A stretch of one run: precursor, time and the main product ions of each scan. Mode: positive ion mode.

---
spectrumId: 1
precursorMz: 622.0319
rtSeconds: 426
peakList:
- [248.971, 1.4]
- [269.946, 1.7]
- [287.955, 1.5]
- [289.945, 1.9]
- [290.928, 1.8]
- [311.949, 1.4]
- [331.959, 4.5]
- [333.951, 1.4]
- [349.967, 1.4]
- [351.966, 2.6]
- [353.964, 1.7]
- [373.966, 1.8]
- [393.976, 4.1]
- [413.980, 2.9]
- [415.971, 2.6]
- [455.987, 3.2]
- [457.977, 1.6]
- [475.991, 5.1]
- [477.988, 6.8]
- [540.004, 15.6]
- [558.014, 6.1]
- [622.029, 100.0]

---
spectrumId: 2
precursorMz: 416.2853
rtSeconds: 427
peakList:
- [108.092, 12.4]
- [136.085, 7.6]
- [154.094, 12.0]
- [182.090, 14.0]
- [184.086, 6.1]
- [202.096, 27.0]
- [203.100, 6.2]
- [322.276, 4.6]
- [368.288, 6.5]
- [370.280, 100.0]
- [371.283, 18.3]
- [372.279, 5.1]
- [416.283, 10.6]

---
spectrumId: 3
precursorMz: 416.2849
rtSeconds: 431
peakList:
- [108.091, 8.8]
- [136.085, 9.0]
- [154.095, 7.6]
- [182.088, 15.2]
- [184.087, 5.5]
- [202.098, 33.8]
- [248.101, 6.7]
- [322.280, 8.9]
- [368.286, 9.2]
- [370.281, 100.0]
- [371.281, 20.3]
- [372.280, 6.8]
- [416.283, 15.5]

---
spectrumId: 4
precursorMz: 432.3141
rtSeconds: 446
peakList:
- [172.121, 16.6]
- [200.115, 12.0]
- [218.124, 50.2]
- [219.128, 8.2]
- [246.119, 8.8]
- [386.308, 100.0]
- [387.310, 25.1]
- [432.312, 9.8]

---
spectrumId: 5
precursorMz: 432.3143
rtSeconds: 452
peakList:
- [172.120, 15.3]
- [200.115, 11.0]
- [218.124, 51.7]
- [219.128, 7.4]
- [246.119, 8.2]
- [386.308, 100.0]
- [387.310, 24.9]
- [432.312, 10.1]

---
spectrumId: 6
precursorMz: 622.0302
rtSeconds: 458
peakList:
- [245.946, 1.5]
- [269.942, 1.5]
- [287.950, 1.1]
- [289.951, 1.6]
- [291.948, 0.9]
- [331.956, 2.7]
- [349.966, 1.2]
- [351.968, 2.1]
- [353.959, 1.4]
- [373.970, 0.9]
- [393.970, 4.1]
- [413.974, 3.5]
- [415.977, 2.2]
- [455.992, 3.5]
- [457.991, 1.0]
- [475.991, 4.5]
- [477.990, 5.5]
- [540.007, 14.0]
- [541.008, 1.5]
- [558.018, 7.0]
- [622.030, 100.0]

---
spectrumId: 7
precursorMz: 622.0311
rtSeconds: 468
peakList:
- [267.947, 1.9]
- [269.942, 1.8]
- [274.934, 1.7]
- [287.951, 2.4]
- [289.946, 2.9]
- [290.937, 1.7]
- [331.957, 2.4]
- [351.968, 1.8]
- [352.953, 1.4]
- [373.969, 1.6]
- [393.972, 5.4]
- [395.967, 1.9]
- [413.981, 2.7]
- [415.974, 2.9]
- [455.991, 4.3]
- [457.982, 1.6]
- [475.996, 4.5]
- [477.990, 5.4]
- [540.006, 18.4]
- [541.006, 1.9]
- [558.014, 5.3]
- [622.029, 100.0]

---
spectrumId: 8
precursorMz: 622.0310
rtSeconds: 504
peakList:
- [267.948, 1.8]
- [269.954, 1.6]
- [287.954, 1.6]
- [289.946, 3.2]
- [291.944, 1.7]
- [331.958, 3.7]
- [351.961, 2.9]
- [391.971, 1.7]
- [393.974, 5.5]
- [413.979, 2.1]
- [415.975, 2.8]
- [455.989, 3.5]
- [475.994, 4.5]
- [477.989, 6.4]
- [540.006, 16.5]
- [541.008, 2.2]
- [558.018, 5.4]
- [622.030, 100.0]

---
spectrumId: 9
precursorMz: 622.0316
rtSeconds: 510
peakList:
- [267.944, 1.8]
- [269.944, 1.6]
- [274.937, 2.7]
- [287.956, 1.9]
- [289.949, 2.1]
- [291.948, 1.5]
- [309.958, 1.5]
- [329.963, 1.6]
- [331.954, 4.5]
- [351.962, 2.3]
- [353.959, 1.6]
- [373.971, 1.6]
- [393.970, 4.6]
- [413.976, 3.1]
- [415.980, 3.6]
- [455.992, 4.9]
- [475.994, 5.8]
- [477.991, 6.1]
- [540.006, 17.9]
- [541.003, 2.3]
- [558.020, 5.6]
- [622.031, 100.0]

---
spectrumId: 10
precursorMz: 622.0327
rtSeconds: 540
peakList:
- [274.938, 1.5]
- [289.947, 1.6]
- [311.951, 1.9]
- [329.960, 1.5]
- [331.965, 2.8]
- [351.964, 2.6]
- [373.965, 1.6]
- [393.970, 4.5]
- [413.976, 4.0]
- [415.975, 2.6]
- [455.989, 3.6]
- [475.993, 3.9]
- [477.990, 5.4]
- [540.006, 13.0]
- [541.002, 2.1]
- [558.012, 5.6]
- [622.030, 100.0]

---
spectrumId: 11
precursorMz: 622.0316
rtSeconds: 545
peakList:
- [289.944, 1.6]
- [309.960, 1.7]
- [329.956, 1.9]
- [331.958, 3.8]
- [351.964, 2.0]
- [393.971, 3.2]
- [413.974, 4.1]
- [415.974, 2.4]
- [455.988, 4.7]
- [475.996, 4.0]
- [477.990, 6.9]
- [540.003, 17.9]
- [541.015, 2.7]
- [558.015, 6.6]
- [622.031, 100.0]

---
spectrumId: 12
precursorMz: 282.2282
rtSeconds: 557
peakList:
- [106.075, 3.6]
- [134.106, 64.8]
- [135.109, 4.9]
- [210.136, 12.6]
- [211.141, 13.3]
- [212.144, 3.7]
- [282.227, 100.0]

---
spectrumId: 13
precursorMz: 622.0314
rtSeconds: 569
peakList:
- [126.002, 1.0]
- [245.943, 1.7]
- [247.941, 0.8]
- [248.925, 1.0]
- [267.951, 0.8]
- [269.947, 2.2]
- [274.941, 1.1]
- [287.954, 0.9]
- [289.951, 2.3]
- [290.934, 1.3]
- [291.942, 0.9]
- [309.965, 1.4]
- [311.949, 1.0]
- [316.947, 1.0]
- [329.962, 1.0]
- [331.956, 2.7]
- [351.965, 1.7]
- [352.946, 1.0]
- [353.955, 1.5]
- [371.973, 1.0]
- [373.964, 1.8]
- [391.984, 0.8]
- [393.971, 4.4]
- [395.977, 1.1]
- [413.975, 1.8]
- [415.972, 2.2]
- [455.990, 5.1]
- [457.981, 1.5]
- [475.993, 4.1]
- [477.989, 6.3]
- [478.985, 1.3]
- [540.005, 12.6]
- [541.014, 1.9]
- [558.019, 5.1]
- [559.019, 1.0]
- [622.030, 100.0]

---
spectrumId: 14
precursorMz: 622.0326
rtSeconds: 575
peakList:
- [245.941, 1.5]
- [267.948, 1.8]
- [274.944, 1.3]
- [287.951, 1.6]
- [289.950, 2.2]
- [290.929, 1.5]
- [329.966, 1.6]
- [331.956, 3.9]
- [333.950, 1.5]
- [351.960, 2.5]
- [393.973, 5.0]
- [413.976, 2.0]
- [415.976, 1.6]
- [455.986, 3.3]
- [457.986, 1.7]
- [475.991, 4.1]
- [477.992, 4.7]
- [478.992, 1.3]
- [540.004, 14.1]
- [540.997, 2.3]
- [558.013, 4.9]
- [622.028, 100.0]

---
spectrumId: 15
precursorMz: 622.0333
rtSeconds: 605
peakList:
- [245.946, 1.7]
- [246.930, 2.2]
- [269.944, 1.7]
- [274.938, 1.8]
- [289.949, 2.3]
- [331.958, 3.5]
- [351.961, 4.3]
- [393.974, 5.4]
- [413.976, 4.0]
- [415.974, 2.0]
- [455.985, 3.8]
- [457.988, 1.9]
- [475.994, 4.1]
- [477.986, 11.1]
- [540.005, 16.6]
- [541.003, 2.0]
- [558.013, 5.2]
- [619.095, 23.3]
- [620.098, 16.0]
- [622.030, 100.0]

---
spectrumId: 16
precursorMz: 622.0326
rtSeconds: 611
peakList:
- [204.976, 1.2]
- [227.931, 1.4]
- [248.919, 1.2]
- [267.944, 2.3]
- [269.947, 1.4]
- [274.936, 1.5]
- [287.953, 1.5]
- [289.944, 2.6]
- [329.958, 1.8]
- [331.957, 3.0]
- [351.960, 1.8]
- [352.951, 1.7]
- [393.976, 5.6]
- [395.962, 1.3]
- [413.982, 2.4]
- [415.970, 2.6]
- [455.984, 4.0]
- [475.995, 2.8]
- [477.989, 5.2]
- [540.005, 17.0]
- [541.005, 1.2]
- [558.015, 5.1]
- [619.093, 3.1]
- [620.084, 1.7]
- [622.028, 100.0]

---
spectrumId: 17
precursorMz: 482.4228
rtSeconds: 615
peakList:
- [138.136, 22.2]
- [156.072, 8.6]
- [184.140, 28.2]
- [212.136, 9.0]
- [230.147, 5.3]
- [368.353, 5.8]
- [436.413, 100.0]
- [437.417, 28.4]
- [482.418, 42.5]

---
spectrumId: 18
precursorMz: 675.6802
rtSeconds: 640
peakList:
- [135.126, 6.4]
- [212.209, 4.2]
- [240.240, 4.9]
- [254.256, 4.3]
- [303.309, 24.7]
- [304.314, 6.0]
- [321.317, 31.9]
- [322.320, 8.7]
- [338.345, 100.0]
- [339.348, 20.6]

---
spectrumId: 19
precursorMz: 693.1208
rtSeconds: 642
peakList:
- [223.069, 2.9]
- [283.050, 2.0]
- [299.069, 3.2]
- [301.064, 2.0]
- [402.981, 3.8]
- [416.040, 2.1]
- [417.033, 3.1]
- [420.987, 2.6]
- [491.046, 2.7]
- [693.116, 100.0]

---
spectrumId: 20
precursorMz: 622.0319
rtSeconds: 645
peakList:
- [269.943, 2.4]
- [287.952, 2.7]
- [289.951, 2.1]
- [290.935, 2.4]
- [291.945, 1.6]
- [331.956, 2.4]
- [333.951, 1.3]
- [351.967, 2.8]
- [353.962, 1.9]
- [373.972, 1.3]
- [393.971, 4.7]
- [395.963, 1.9]
- [413.982, 2.2]
- [415.971, 2.9]
- [455.990, 4.5]
- [457.983, 1.6]
- [475.995, 5.7]
- [477.990, 6.7]
- [540.006, 17.8]
- [541.008, 1.3]
- [558.014, 5.7]
- [622.030, 100.0]

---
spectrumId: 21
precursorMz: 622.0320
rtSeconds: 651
peakList:
- [245.944, 1.4]
- [269.942, 3.3]
- [274.936, 1.6]
- [287.953, 1.4]
- [289.950, 2.3]
- [290.934, 1.4]
- [291.935, 1.8]
- [329.960, 1.2]
- [331.957, 2.7]
- [351.966, 2.0]
- [373.967, 1.7]
- [393.976, 5.6]
- [413.974, 3.3]
- [415.974, 2.8]
- [455.989, 4.2]
- [457.986, 1.4]
- [475.991, 4.2]
- [477.989, 6.7]
- [540.004, 15.6]
- [541.018, 1.4]
- [558.019, 4.6]
- [622.030, 100.0]

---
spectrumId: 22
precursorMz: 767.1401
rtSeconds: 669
peakList:
- [147.075, 3.1]
- [149.053, 5.1]
- [151.049, 2.6]
- [167.066, 4.1]
- [223.072, 6.1]
- [225.055, 5.7]
- [226.051, 3.4]
- [239.098, 3.7]
- [282.059, 4.6]
- [299.067, 11.1]
- [300.072, 4.2]
- [301.066, 5.4]
- [344.979, 2.8]
- [355.071, 8.3]
- [356.073, 5.1]
- [357.072, 8.6]
- [359.031, 2.6]
- [400.986, 8.2]
- [401.988, 8.0]
- [402.982, 15.0]
- [415.038, 4.2]
- [416.036, 2.7]
- [417.038, 5.7]
- [418.996, 7.9]
- [419.999, 10.8]
- [420.993, 8.9]
- [421.992, 4.2]
- [475.001, 3.5]
- [476.000, 3.4]
- [477.003, 6.9]
- [478.002, 3.3]
- [489.054, 2.5]
- [490.057, 3.5]
- [491.052, 7.9]
- [492.050, 2.9]
- [767.137, 100.0]

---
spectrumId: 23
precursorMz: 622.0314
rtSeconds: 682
peakList:
- [313.184, 31.7]
- [331.965, 5.2]
- [335.220, 4.9]
- [393.971, 6.1]
- [455.988, 8.1]
- [475.989, 4.9]
- [477.991, 6.7]
- [537.312, 11.8]
- [538.316, 5.0]
- [540.005, 12.0]
- [553.391, 7.0]
- [554.384, 5.7]
- [558.016, 5.5]
- [622.031, 100.0]

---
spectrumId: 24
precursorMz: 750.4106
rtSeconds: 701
peakList:
- [693.353, 6.7]
- [695.337, 5.0]
- [709.378, 100.0]
- [710.384, 45.0]
- [711.377, 52.8]
- [712.383, 14.0]

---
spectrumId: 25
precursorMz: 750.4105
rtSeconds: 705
peakList:
- [165.122, 5.8]
- [166.107, 6.1]
- [693.354, 5.2]
- [709.379, 100.0]
- [710.380, 44.8]
- [711.380, 51.9]
- [712.389, 14.6]

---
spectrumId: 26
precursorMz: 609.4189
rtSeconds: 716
peakList:
- [369.211, 2.4]
- [370.213, 0.7]
- [441.225, 2.5]
- [442.236, 1.0]
- [609.417, 100.0]

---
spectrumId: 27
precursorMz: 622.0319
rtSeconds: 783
peakList:
- [245.944, 2.5]
- [269.951, 2.0]
- [287.952, 2.6]
- [289.951, 2.7]
- [290.933, 2.1]
- [331.955, 4.3]
- [349.974, 2.4]
- [351.966, 2.7]
- [353.968, 1.8]
- [373.963, 1.9]
- [393.973, 7.5]
- [413.979, 3.0]
- [415.973, 2.7]
- [455.989, 4.3]
- [475.988, 3.6]
- [477.990, 7.9]
- [540.005, 14.9]
- [541.010, 3.0]
- [558.017, 6.5]
- [622.029, 100.0]

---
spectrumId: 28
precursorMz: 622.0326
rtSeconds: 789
peakList:
- [393.974, 4.4]
- [476.000, 4.1]
- [477.990, 7.2]
- [540.006, 16.1]
- [622.031, 100.0]

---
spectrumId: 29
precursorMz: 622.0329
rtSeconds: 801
peakList:
- [126.002, 1.3]
- [212.922, 0.9]
- [245.944, 1.1]
- [248.933, 0.8]
- [267.945, 1.5]
- [269.948, 1.2]
- [274.938, 1.5]
- [287.955, 1.1]
- [289.951, 1.3]
- [290.934, 1.1]
- [291.944, 0.9]
- [309.955, 1.0]
- [329.962, 0.7]
- [331.957, 3.1]
- [349.967, 1.0]
- [351.964, 1.8]
- [352.952, 0.8]
- [353.958, 1.1]
- [371.966, 0.8]
- [373.964, 0.7]
- [391.973, 0.9]
- [393.971, 3.3]
- [395.970, 0.8]
- [411.980, 0.9]
- [413.977, 3.4]
- [415.971, 3.2]
- [416.961, 0.7]
- [455.990, 3.2]
- [457.985, 1.8]
- [475.994, 5.8]
- [477.990, 3.8]
- [478.985, 0.8]
- [540.005, 15.2]
- [541.009, 2.1]
- [558.016, 4.3]
- [622.029, 100.0]

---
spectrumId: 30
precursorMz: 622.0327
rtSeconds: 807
peakList:
- [126.001, 0.8]
- [186.972, 0.7]
- [245.940, 0.8]
- [247.934, 0.7]
- [248.989, 1.0]
- [267.947, 1.2]
- [269.944, 1.2]
- [274.939, 1.4]
- [287.951, 0.9]
- [288.936, 0.7]
- [289.947, 1.5]
- [290.935, 1.4]
- [291.945, 0.9]
- [309.955, 0.7]
- [311.946, 1.1]
- [329.963, 0.7]
- [331.958, 3.5]
- [333.951, 0.8]
- [349.964, 0.8]
- [351.964, 1.9]
- [352.944, 0.7]
- [353.960, 1.5]
- [373.966, 1.7]
- [391.975, 0.8]
- [393.972, 4.9]
- [413.978, 2.4]
- [415.972, 2.5]
- [455.990, 3.4]
- [457.989, 0.7]
- [475.993, 4.1]
- [477.990, 5.2]
- [478.990, 0.7]
- [540.004, 15.6]
- [541.006, 1.2]
- [558.016, 5.0]
- [622.029, 100.0]

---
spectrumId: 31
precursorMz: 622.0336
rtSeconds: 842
peakList:
- [186.974, 0.6]
- [204.982, 0.6]
- [212.924, 0.7]
- [245.945, 0.8]
- [247.940, 0.8]
- [267.947, 0.8]
- [269.947, 1.0]
- [274.944, 0.8]
- [287.952, 1.0]
- [289.950, 2.1]
- [290.934, 1.1]
- [291.951, 1.0]
- [292.932, 0.7]
- [311.953, 1.1]
- [329.963, 1.2]
- [331.961, 2.6]
- [334.935, 0.6]
- [349.974, 0.8]
- [351.963, 2.1]
- [353.963, 0.7]
- [373.969, 1.0]
- [393.975, 5.3]
- [395.970, 0.6]
- [413.979, 2.0]
- [415.974, 2.5]
- [455.991, 3.8]
- [457.982, 1.2]
- [475.996, 4.0]
- [476.998, 0.8]
- [477.992, 5.5]
- [478.988, 0.8]
- [540.007, 13.4]
- [541.008, 2.0]
- [558.018, 4.9]
- [559.024, 0.9]
- [622.033, 100.0]

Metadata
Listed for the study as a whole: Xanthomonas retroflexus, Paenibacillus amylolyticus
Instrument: microTOF LC
Sample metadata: time: 24 h; extract: pooled methanol, butanol and ethyl acetate; medium: 50% tryptic soy agar
Dataset: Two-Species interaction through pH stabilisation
